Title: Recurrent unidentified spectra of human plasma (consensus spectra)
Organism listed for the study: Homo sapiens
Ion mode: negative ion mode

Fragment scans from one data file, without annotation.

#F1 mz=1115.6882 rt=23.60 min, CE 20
595.3447(18)
594.3409(100)
593.4768(8)
536.2709(5)
535.2679(30)
507.3285(9)
506.3253(53)
480.3096(17)
281.2488(14)
255.2334(29)
131.0355(92)
122.9857(14)
112.9861(24)
99.0093(97)

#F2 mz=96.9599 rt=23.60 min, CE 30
96.9598(100)
79.9571(18)
78.9588(1)

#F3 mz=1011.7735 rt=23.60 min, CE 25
312.2265(8)
311.2230(100)

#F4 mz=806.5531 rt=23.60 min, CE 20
312.2256(10)
311.2220(100)

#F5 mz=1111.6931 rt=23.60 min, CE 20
591.4629(5)
590.3461(5)
566.3455(7)
531.3282(16)
530.3248(98)
507.3279(15)
506.3249(100)
305.2491(12)
281.2490(8)

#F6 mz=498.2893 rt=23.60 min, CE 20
498.2889(100)
497.3484(2)

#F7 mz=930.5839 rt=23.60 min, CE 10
930.5832(8)
410.2386(7)
409.2352(100)

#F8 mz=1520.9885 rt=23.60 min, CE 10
1000.6443(4)
999.6402(14)
479.2969(12)
478.2932(100)

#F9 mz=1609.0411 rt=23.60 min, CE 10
567.3490(15)
566.3453(100)
506.3246(13)

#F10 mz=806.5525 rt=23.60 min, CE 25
312.2253(10)
311.2217(100)
293.2112(3)

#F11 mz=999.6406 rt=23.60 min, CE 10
479.2966(11)
478.2930(100)

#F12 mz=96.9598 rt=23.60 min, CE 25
96.9598(100)
79.9571(6)

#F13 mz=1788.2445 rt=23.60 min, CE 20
745.5500(5)
686.5314(39)
685.5279(78)
567.3490(5)
566.3453(16)
507.3282(30)
506.3246(100)
479.2969(6)
478.2934(12)
281.2485(8)

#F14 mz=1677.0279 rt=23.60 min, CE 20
566.3457(4)
506.3246(21)
112.9854(100)

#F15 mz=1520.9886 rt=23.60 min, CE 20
479.2970(12)
478.2932(100)
281.2484(9)

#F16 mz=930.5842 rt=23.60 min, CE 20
410.2390(8)
409.2356(100)
152.9956(16)

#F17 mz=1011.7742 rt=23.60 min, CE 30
312.2264(8)
311.2229(100)
293.2125(10)
249.2228(8)

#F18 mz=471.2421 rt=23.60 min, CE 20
471.2417(100)
224.0617(1)

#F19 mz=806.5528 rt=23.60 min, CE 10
806.5524(3)
480.3083(4)
312.2255(9)
311.2217(100)

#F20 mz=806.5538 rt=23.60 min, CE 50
312.2258(3)
311.2228(27)
294.2154(5)
293.2122(51)
267.2333(7)
255.2329(6)
250.2258(11)
249.2224(100)

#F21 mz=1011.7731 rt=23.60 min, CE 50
311.2226(27)
311.1685(4)
294.2154(5)
293.2119(48)
267.2328(7)
250.2255(8)
249.2221(100)
168.0430(5)
78.9589(18)

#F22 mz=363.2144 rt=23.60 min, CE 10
363.2146(100)
317.2091(5)
296.2305(2)
295.2272(14)

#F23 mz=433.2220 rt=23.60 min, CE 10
433.3303(2)
433.2929(8)
433.2561(1)
433.2219(100)
432.3174(1)
432.2782(5)
432.2454(1)

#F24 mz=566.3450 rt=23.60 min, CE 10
508.3296(29)
507.3269(100)
506.3236(12)
282.2511(5)
281.2482(3)

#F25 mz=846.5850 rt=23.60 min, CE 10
846.5858(75)
742.5362(7)
368.1599(4)
367.1571(49)
325.1832(17)
324.2250(5)
323.2215(5)
112.9848(5)
89.0239(100)

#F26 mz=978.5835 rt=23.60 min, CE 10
978.5852(3)
458.2384(11)
457.2351(100)

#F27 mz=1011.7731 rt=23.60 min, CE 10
1011.7738(7)
685.5277(5)
312.2259(9)
311.2225(100)

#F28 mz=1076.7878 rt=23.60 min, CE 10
1076.7874(10)
767.5405(5)
766.5371(19)
319.2271(6)
296.2307(9)
295.2273(100)

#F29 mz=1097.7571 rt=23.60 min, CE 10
1097.7552(8)
575.4678(3)
368.1609(5)
367.1578(100)
312.2255(3)
311.2222(16)

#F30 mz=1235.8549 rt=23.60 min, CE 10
479.2970(13)
478.2933(100)
